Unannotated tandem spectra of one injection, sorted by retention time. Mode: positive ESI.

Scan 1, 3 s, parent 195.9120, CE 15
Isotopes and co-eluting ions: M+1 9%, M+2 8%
intense (> 33 %): 108.050 / 127.008 / 138.952 / 143.147 / 146.116 / 150.129 / 150.152 / 170.889 / 181.003 / 185.025

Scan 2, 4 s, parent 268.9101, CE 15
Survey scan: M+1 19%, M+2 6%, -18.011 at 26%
intense (> 33 %): 116.900 / 155.007 / 164.925 / 180.954 / 188.859 / 209.962 / 210.929 / 214.871 / 227.888 / 228.894

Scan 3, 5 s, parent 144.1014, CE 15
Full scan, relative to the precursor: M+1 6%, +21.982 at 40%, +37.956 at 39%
intense (> 33 %): 105.233 / 144.101

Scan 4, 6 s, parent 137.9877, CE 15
intense (> 33 %): 124.075

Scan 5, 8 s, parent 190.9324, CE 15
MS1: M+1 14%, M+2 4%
intense (> 33 %): 107.049 / 115.049 / 132.962 / 138.068 / 170.913
moderate (8–33 %): 157.959

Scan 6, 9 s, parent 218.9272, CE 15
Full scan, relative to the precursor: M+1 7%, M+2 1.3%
intense (> 33 %): 115.223 / 118.918
moderate (8–33 %): 116.951

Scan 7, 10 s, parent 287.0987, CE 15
intense (> 33 %): 209.870 / 209.876 / 210.871 / 210.877 / 211.874 / 230.885 / 245.026
moderate (8–33 %): 154.075 / 184.897 / 256.900

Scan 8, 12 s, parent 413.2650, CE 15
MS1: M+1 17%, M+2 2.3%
intense (> 33 %): 249.839 / 413.271
moderate (8–33 %): 248.819 / 265.830 / 277.940 / 292.800 / 300.073 / 310.802 / 311.834 / 355.822

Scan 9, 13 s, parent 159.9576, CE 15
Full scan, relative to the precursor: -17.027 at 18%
intense (> 33 %): 112.523 / 118.042 / 147.080

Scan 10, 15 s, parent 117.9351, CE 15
intense (> 33 %): 110.668 / 111.321 / 113.569 / 114.665 / 115.284 / 115.318

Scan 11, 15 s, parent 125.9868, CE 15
intense (> 33 %): 110.137 / 110.236 / 113.961

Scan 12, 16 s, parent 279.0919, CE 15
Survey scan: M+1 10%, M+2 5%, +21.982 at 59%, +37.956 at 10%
intense (> 33 %): 134.095 / 171.036 / 201.046
moderate (8–33 %): 133.911 / 148.116 / 157.899 / 199.866 / 202.048 / 230.864 / 245.766

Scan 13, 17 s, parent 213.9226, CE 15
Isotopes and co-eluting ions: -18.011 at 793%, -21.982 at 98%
intense (> 33 %): 118.921 / 132.904 / 132.909 / 136.892 / 150.916 / 167.914 / 195.793

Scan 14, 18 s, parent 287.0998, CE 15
intense (> 33 %): 209.873
moderate (8–33 %): 111.059 / 132.906 / 152.889 / 172.131 / 191.862 / 203.850 / 209.879 / 246.173 / 273.244

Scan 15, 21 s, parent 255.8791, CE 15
intense (> 33 %): 132.904 / 139.864 / 145.897 / 148.923 / 149.907 / 150.911 / 153.918 / 167.913 / 195.908 / 204.891

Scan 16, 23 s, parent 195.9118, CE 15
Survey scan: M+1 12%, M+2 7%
intense (> 33 %): 121.981 / 129.035 / 136.933 / 137.077 / 143.124 / 145.002 / 150.963 / 153.912 / 159.812 / 162.151

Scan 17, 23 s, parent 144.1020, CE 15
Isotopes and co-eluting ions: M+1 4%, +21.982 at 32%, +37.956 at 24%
intense (> 33 %): 140.699

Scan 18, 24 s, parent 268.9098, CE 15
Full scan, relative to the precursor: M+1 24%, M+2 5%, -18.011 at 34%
intense (> 33 %): 132.905 / 180.922 / 210.879
moderate (8–33 %): 112.903 / 170.903 / 177.968 / 185.024 / 198.932 / 210.883 / 232.875

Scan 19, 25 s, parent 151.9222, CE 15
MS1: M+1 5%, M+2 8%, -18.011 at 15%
intense (> 33 %): 110.059

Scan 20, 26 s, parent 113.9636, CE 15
intense (> 33 %): 109.157

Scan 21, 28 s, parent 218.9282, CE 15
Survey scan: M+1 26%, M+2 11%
intense (> 33 %): 109.010 / 115.054 / 117.071 / 131.913 / 131.919 / 143.073 / 150.916 / 170.916

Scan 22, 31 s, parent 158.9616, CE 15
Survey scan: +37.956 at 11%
intense (> 33 %): 103.071 / 114.002 / 118.042 / 147.983
moderate (8–33 %): 113.860 / 113.964

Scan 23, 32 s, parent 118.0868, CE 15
intense (> 33 %): 102.015 / 118.090

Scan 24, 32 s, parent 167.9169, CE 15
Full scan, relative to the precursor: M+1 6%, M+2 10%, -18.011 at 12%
intense (> 33 %): 112.957 / 130.968

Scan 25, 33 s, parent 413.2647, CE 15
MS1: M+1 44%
intense (> 33 %): 125.023 / 149.069 / 159.813 / 229.933 / 233.862 / 251.001 / 272.737 / 278.794 / 355.769 / 357.795

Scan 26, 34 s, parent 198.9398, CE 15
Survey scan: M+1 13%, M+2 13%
intense (> 33 %): 108.963 / 112.920 / 126.975 / 130.933 / 134.035 / 139.092 / 140.915 / 140.920 / 142.090 / 176.898

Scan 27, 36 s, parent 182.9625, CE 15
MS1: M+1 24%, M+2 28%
intense (> 33 %): 109.967 / 110.030 / 126.971 / 140.914
moderate (8–33 %): 112.921 / 112.928 / 117.960 / 117.991 / 144.984 / 163.992

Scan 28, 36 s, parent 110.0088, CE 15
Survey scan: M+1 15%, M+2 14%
intense (> 33 %): 106.881

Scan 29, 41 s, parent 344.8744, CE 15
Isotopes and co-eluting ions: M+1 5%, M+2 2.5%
intense (> 33 %): 186.910 / 212.851 / 232.985 / 282.844
moderate (8–33 %): 114.898 / 164.033 / 196.878 / 212.990 / 213.868 / 239.864

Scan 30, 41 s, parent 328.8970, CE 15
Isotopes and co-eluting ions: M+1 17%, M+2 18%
intense (> 33 %): 178.000 / 196.878 / 212.853
moderate (8–33 %): 180.902 / 186.912 / 200.040 / 214.055 / 216.015 / 224.042 / 266.863

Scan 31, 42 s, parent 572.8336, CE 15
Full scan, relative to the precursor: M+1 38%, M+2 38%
intense (> 33 %): 160.037 / 164.927 / 180.903 / 196.878 / 306.832 / 312.925 / 320.807 / 392.353 / 426.108 / 474.774

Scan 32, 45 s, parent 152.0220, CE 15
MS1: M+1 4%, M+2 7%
intense (> 33 %): 113.072 / 138.033

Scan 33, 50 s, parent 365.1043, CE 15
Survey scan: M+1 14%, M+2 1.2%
intense (> 33 %): 110.071 / 190.087 / 192.065 / 193.092
moderate (8–33 %): 145.067 / 156.074 / 188.034 / 192.098 / 192.104 / 324.193

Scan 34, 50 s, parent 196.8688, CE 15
intense (> 33 %): 124.050 / 156.064 / 157.072 / 181.073
moderate (8–33 %): 109.077 / 111.043 / 135.093 / 138.066 / 150.028 / 171.089

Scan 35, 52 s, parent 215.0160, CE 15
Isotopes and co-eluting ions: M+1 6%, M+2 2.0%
intense (> 33 %): 112.075 / 116.051 / 130.087 / 142.961 / 144.079 / 146.126 / 170.080 / 182.049 / 200.130 / 211.807

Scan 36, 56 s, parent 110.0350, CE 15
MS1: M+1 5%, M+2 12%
intense (> 33 %): 110.058

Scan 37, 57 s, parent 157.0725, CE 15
intense (> 33 %): 110.071 / 111.057 / 114.055 / 131.065 / 141.070 / 142.086 / 157.069 / 157.072
moderate (8–33 %): 114.911 / 154.062

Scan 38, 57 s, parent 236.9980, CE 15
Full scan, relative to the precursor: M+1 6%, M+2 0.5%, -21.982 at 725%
intense (> 33 %): 109.052 / 110.035 / 123.044 / 137.075 / 150.118 / 150.912 / 165.061 / 194.095 / 195.075 / 196.096

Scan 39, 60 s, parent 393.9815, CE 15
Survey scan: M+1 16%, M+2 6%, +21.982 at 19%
intense (> 33 %): 101.976 / 116.928 / 131.949 / 145.965 / 201.958
moderate (8–33 %): 131.982 / 154.976 / 157.967 / 217.856 / 272.958

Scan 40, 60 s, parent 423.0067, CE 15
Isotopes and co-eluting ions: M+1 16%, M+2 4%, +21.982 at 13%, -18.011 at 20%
intense (> 33 %): 124.990
moderate (8–33 %): 106.980 / 122.977 / 126.970 / 127.008 / 142.997 / 150.970 / 168.981 / 186.990 / 197.951

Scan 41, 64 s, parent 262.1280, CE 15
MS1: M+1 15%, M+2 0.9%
intense (> 33 %): 101.026 / 115.967 / 136.076 / 144.105 / 150.956 / 179.984 / 200.036 / 203.058 / 215.138 / 221.083

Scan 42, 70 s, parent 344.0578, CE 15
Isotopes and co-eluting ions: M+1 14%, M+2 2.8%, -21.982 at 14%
intense (> 33 %): 108.045 / 120.999 / 136.992 / 177.024 / 182.999 / 197.057 / 223.021 / 241.070 / 265.979 / 344.058

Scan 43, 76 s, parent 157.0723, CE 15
intense (> 33 %): 103.054 / 103.071 / 128.050 / 131.049 / 139.002 / 140.006 / 142.067 / 143.084 / 157.071

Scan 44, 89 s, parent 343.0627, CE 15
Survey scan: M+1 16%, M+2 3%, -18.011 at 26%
intense (> 33 %): 123.046 / 131.034 / 147.077 / 150.091 / 166.086 / 167.031 / 168.105 / 225.112 / 259.079 / 310.792

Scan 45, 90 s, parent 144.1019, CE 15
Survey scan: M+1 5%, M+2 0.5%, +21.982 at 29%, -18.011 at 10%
intense (> 33 %): 144.098
moderate (8–33 %): 128.048 / 144.103

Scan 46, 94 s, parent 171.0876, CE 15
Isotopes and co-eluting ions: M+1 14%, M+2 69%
intense (> 33 %): 156.065
moderate (8–33 %): 128.052 / 130.066 / 132.042 / 132.046 / 158.060
faint (≤ 8 %): 113.058 / 130.086 / 157.076 / 171.085

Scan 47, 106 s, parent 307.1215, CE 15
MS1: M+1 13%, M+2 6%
intense (> 33 %): 121.029 / 130.069 / 134.061 / 163.026 / 165.064 / 177.104 / 180.089 / 196.072 / 213.120 / 220.971

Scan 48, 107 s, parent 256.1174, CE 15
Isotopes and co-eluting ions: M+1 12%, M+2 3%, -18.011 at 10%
intense (> 33 %): 108.044 / 121.012 / 127.050 / 147.065 / 159.068 / 160.070 / 160.076 / 166.068 / 174.089 / 199.070

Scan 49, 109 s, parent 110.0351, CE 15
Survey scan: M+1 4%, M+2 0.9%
intense (> 33 %): 110.071

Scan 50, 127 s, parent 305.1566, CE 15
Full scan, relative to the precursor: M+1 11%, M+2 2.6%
intense (> 33 %): 305.157
moderate (8–33 %): 115.056 / 125.022 / 137.061
faint (≤ 8 %): 107.050 / 131.059 / 133.078 / 157.076 / 175.083 / 189.067

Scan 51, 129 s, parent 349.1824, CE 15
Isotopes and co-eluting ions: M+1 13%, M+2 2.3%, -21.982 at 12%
intense (> 33 %): 349.182

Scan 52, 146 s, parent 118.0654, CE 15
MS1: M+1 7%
intense (> 33 %): 118.064

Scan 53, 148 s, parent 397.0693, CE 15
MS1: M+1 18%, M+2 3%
intense (> 33 %): 121.052 / 174.056 / 213.122 / 218.012 / 220.096 / 221.078 / 221.084 / 223.056 / 229.087 / 275.951

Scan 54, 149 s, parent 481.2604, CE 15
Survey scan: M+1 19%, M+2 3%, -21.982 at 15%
intense (> 33 %): 481.261

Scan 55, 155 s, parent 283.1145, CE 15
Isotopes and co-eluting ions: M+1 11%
intense (> 33 %): 130.066 / 131.049 / 131.086 / 136.019 / 137.061 / 153.071 / 156.013 / 161.073 / 165.070 / 195.092

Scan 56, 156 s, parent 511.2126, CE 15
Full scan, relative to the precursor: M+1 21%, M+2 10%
intense (> 33 %): 394.211 / 452.216
moderate (8–33 %): 393.211 / 451.206 / 451.220 / 453.220
faint (≤ 8 %): 337.164 / 395.214 / 454.221 / 509.214

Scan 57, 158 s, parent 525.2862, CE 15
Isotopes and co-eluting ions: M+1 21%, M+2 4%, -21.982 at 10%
intense (> 33 %): 525.286

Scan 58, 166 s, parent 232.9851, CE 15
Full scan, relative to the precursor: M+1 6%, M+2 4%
intense (> 33 %): 115.054 / 116.989 / 128.063 / 137.069 / 147.081 / 153.070 / 167.072 / 169.199 / 173.071 / 187.088

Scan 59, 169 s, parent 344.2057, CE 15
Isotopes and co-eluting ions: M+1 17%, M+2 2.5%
intense (> 33 %): 109.101 / 126.029 / 137.095 / 155.012 / 159.064 / 163.007 / 169.086 / 190.997 / 287.115 / 329.092

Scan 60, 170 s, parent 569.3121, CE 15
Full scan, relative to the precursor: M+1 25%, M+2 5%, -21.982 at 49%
intense (> 33 %): 569.312
faint (≤ 8 %): 163.006

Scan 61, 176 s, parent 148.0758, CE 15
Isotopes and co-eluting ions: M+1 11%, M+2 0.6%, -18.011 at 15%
intense (> 33 %): 106.065 / 107.049 / 117.070 / 121.063 / 133.040 / 133.090 / 148.079

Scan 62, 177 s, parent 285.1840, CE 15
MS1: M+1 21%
intense (> 33 %): 129.068 / 141.069 / 159.079 / 165.067 / 183.118 / 184.073 / 185.061 / 191.071 / 223.132 / 240.068

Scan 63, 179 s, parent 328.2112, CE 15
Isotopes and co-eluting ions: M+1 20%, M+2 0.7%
intense (> 33 %): 116.947 / 133.065 / 133.100 / 144.101 / 152.984 / 161.093 / 183.089 / 223.846 / 239.106 / 256.074

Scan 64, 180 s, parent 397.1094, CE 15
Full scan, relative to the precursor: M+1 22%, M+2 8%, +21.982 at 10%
intense (> 33 %): 221.079
moderate (8–33 %): 117.072 / 140.067 / 181.084 / 205.136 / 207.147 / 218.043 / 220.103 / 223.093 / 321.169

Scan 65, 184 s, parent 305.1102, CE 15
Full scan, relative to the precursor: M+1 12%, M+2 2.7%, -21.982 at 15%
intense (> 33 %): 130.064 / 145.063 / 145.101 / 180.070 / 181.075 / 196.098 / 213.163 / 225.082 / 264.124 / 305.107

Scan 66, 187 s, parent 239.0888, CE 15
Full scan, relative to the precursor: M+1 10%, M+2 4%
intense (> 33 %): 118.081 / 126.155 / 139.006 / 149.072 / 150.055 / 152.998 / 161.831 / 174.836 / 179.073 / 225.109

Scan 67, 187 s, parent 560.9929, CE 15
intense (> 33 %): 116.071 / 158.090 / 185.166 / 209.057 / 211.105 / 486.297 / 543.310
moderate (8–33 %): 133.061 / 244.091 / 250.156

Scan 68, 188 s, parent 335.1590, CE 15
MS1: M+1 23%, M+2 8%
intense (> 33 %): 125.023 / 147.118 / 159.928 / 161.059 / 163.036 / 171.863 / 176.931 / 198.006 / 209.060 / 279.120

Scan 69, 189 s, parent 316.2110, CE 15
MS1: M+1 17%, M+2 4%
intense (> 33 %): 115.055 / 131.050 / 137.058 / 152.065 / 156.140 / 165.895 / 169.083 / 181.066 / 184.010 / 210.129

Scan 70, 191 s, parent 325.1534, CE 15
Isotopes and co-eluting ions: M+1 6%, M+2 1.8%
intense (> 33 %): 110.974 / 191.065 / 191.856 / 202.092 / 209.133 / 209.873 / 223.060 / 223.100 / 253.063 / 274.144

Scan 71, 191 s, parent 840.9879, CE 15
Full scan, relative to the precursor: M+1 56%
intense (> 33 %): 840.983
moderate (8–33 %): 605.057 / 677.403 / 691.974 / 803.537
faint (≤ 8 %): 235.123 / 492.168 / 536.499 / 769.764 / 787.083

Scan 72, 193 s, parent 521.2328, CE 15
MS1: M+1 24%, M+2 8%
intense (> 33 %): 115.057 / 191.069 / 191.075 / 240.102 / 260.061 / 329.171 / 329.179 / 347.180 / 347.187 / 505.206

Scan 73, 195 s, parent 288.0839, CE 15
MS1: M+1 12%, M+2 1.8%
intense (> 33 %): 191.070 / 229.098
moderate (8–33 %): 101.042 / 133.029 / 163.077 / 184.052 / 186.079 / 187.087 / 214.073 / 230.100

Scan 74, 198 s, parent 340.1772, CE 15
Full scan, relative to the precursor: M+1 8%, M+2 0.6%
intense (> 33 %): 105.892 / 118.985 / 170.023 / 170.029 / 216.858 / 234.147 / 290.099 / 298.063 / 316.036 / 340.177

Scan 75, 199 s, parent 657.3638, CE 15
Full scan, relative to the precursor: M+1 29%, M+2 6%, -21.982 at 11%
intense (> 33 %): 657.364
faint (≤ 8 %): 521.931

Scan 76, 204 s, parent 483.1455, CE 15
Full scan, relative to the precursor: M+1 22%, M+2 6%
intense (> 33 %): 307.116
moderate (8–33 %): 308.118
faint (≤ 8 %): 136.938 / 289.102 / 308.132 / 309.125 / 309.165 / 483.149

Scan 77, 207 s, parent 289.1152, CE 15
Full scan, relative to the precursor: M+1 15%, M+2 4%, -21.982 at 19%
intense (> 33 %): 289.113
moderate (8–33 %): 115.052 / 147.116 / 165.088 / 166.085 / 176.963 / 177.056 / 184.070 / 201.097 / 243.081

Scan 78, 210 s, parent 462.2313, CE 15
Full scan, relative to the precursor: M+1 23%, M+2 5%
intense (> 33 %): 286.201
moderate (8–33 %): 227.128 / 287.199 / 287.204 / 462.236
faint (≤ 8 %): 148.075 / 166.905 / 228.129 / 253.198 / 375.974

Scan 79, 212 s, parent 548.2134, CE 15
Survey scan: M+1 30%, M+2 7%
intense (> 33 %): 233.153 / 234.156
moderate (8–33 %): 215.139 / 329.198 / 353.126 / 373.169 / 409.188
faint (≤ 8 %): 340.188 / 348.064 / 374.127

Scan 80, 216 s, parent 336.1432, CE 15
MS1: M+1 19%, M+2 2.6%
intense (> 33 %): 125.023 / 175.041
moderate (8–33 %): 126.024 / 144.104 / 147.044 / 193.049 / 277.068
faint (≤ 8 %): 126.947 / 146.061 / 209.045

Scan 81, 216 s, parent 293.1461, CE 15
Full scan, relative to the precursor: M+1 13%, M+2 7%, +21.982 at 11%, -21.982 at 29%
intense (> 33 %): 119.084 / 125.061 / 130.883 / 146.943 / 157.981 / 166.061 / 171.050 / 214.835 / 237.878 / 243.054

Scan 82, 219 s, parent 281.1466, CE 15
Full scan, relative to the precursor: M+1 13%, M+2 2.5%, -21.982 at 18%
intense (> 33 %): 281.146
moderate (8–33 %): 107.103 / 134.097 / 151.048 / 153.070 / 163.058 / 169.058 / 183.117 / 239.081 / 250.039

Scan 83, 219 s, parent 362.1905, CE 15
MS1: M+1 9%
intense (> 33 %): 145.059 / 148.080 / 161.029 / 197.135 / 203.019 / 225.040 / 288.131 / 301.692 / 357.330 / 362.189

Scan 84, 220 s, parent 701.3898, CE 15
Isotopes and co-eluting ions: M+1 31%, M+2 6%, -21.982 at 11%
intense (> 33 %): 701.390
faint (≤ 8 %): 241.004 / 265.044 / 281.065 / 283.059 / 283.087 / 304.130 / 492.679 / 606.547 / 695.250

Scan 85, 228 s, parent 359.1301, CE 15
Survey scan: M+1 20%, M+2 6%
intense (> 33 %): 120.085 / 129.073 / 133.103 / 144.102 / 179.105 / 183.098 / 196.122 / 208.128 / 291.076 / 308.085

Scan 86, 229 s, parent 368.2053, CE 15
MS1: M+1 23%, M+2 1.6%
intense (> 33 %): 193.121
moderate (8–33 %): 110.071 / 189.045 / 191.070 / 231.067 / 261.077 / 265.069 / 327.109 / 359.398 / 368.204

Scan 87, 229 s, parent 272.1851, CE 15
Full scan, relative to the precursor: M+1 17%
intense (> 33 %): 130.065 / 132.905 / 141.070 / 143.082 / 145.076 / 152.058 / 189.020 / 189.970 / 227.108 / 230.055

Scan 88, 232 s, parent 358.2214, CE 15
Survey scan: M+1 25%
intense (> 33 %): 136.077 / 151.109 / 161.095 / 163.044 / 169.049 / 182.085 / 183.101 / 194.119 / 225.058 / 358.224

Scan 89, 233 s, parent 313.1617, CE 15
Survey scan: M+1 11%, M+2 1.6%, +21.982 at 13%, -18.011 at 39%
intense (> 33 %): 116.059 / 127.004 / 152.063 / 165.066 / 170.083 / 181.132 / 237.126 / 258.034 / 270.198 / 313.164

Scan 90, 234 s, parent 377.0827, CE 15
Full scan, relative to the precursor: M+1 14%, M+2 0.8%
intense (> 33 %): 119.014 / 161.059 / 170.026 / 190.063 / 201.053 / 236.123 / 239.118 / 244.029 / 300.852 / 337.093

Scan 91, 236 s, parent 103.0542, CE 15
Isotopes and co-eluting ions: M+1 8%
intense (> 33 %): 102.047 / 103.054

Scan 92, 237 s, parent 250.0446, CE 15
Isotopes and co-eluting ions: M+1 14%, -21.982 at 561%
intense (> 33 %): 137.060 / 167.919
moderate (8–33 %): 132.905 / 133.906 / 147.044 / 149.906 / 150.909 / 172.965 / 175.076 / 177.091

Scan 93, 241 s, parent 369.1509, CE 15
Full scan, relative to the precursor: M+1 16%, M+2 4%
intense (> 33 %): 111.959 / 119.087 / 120.080 / 165.054 / 234.084 / 256.058 / 263.073 / 286.059 / 309.130 / 353.136

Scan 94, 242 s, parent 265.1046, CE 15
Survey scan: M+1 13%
intense (> 33 %): 105.068 / 110.018 / 128.047 / 128.985 / 132.901 / 134.920 / 147.046 / 165.058 / 219.068 / 265.101

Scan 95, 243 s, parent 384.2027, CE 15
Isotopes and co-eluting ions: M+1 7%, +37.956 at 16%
intense (> 33 %): 131.167 / 199.022 / 204.948 / 207.102 / 281.736 / 283.087 / 307.058 / 317.020 / 360.214 / 384.200

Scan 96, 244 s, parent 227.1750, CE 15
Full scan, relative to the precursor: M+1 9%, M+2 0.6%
intense (> 33 %): 117.026 / 167.074 / 184.077 / 212.070
moderate (8–33 %): 110.988 / 112.944 / 154.026 / 161.097 / 213.078 / 220.843

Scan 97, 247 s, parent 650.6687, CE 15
intense (> 33 %): 650.663
moderate (8–33 %): 379.661 / 476.576 / 600.985 / 624.748 / 630.329 / 636.344 / 639.002 / 645.663 / 645.994

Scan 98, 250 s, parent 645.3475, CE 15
intense (> 33 %): 320.103 / 403.818 / 409.224 / 476.715 / 514.948 / 529.131 / 640.855 / 645.339
moderate (8–33 %): 353.099 / 443.531

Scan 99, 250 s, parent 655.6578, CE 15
intense (> 33 %): 168.103 / 179.035 / 199.022 / 358.921 / 360.161 / 372.161 / 375.149 / 567.290 / 623.307 / 645.646

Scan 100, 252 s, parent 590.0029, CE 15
intense (> 33 %): 159.113
moderate (8–33 %): 114.090 / 125.074 / 323.858 / 337.160 / 415.203 / 416.287 / 486.311 / 544.320 / 581.471

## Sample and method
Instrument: Waters SYNAPT G2-S
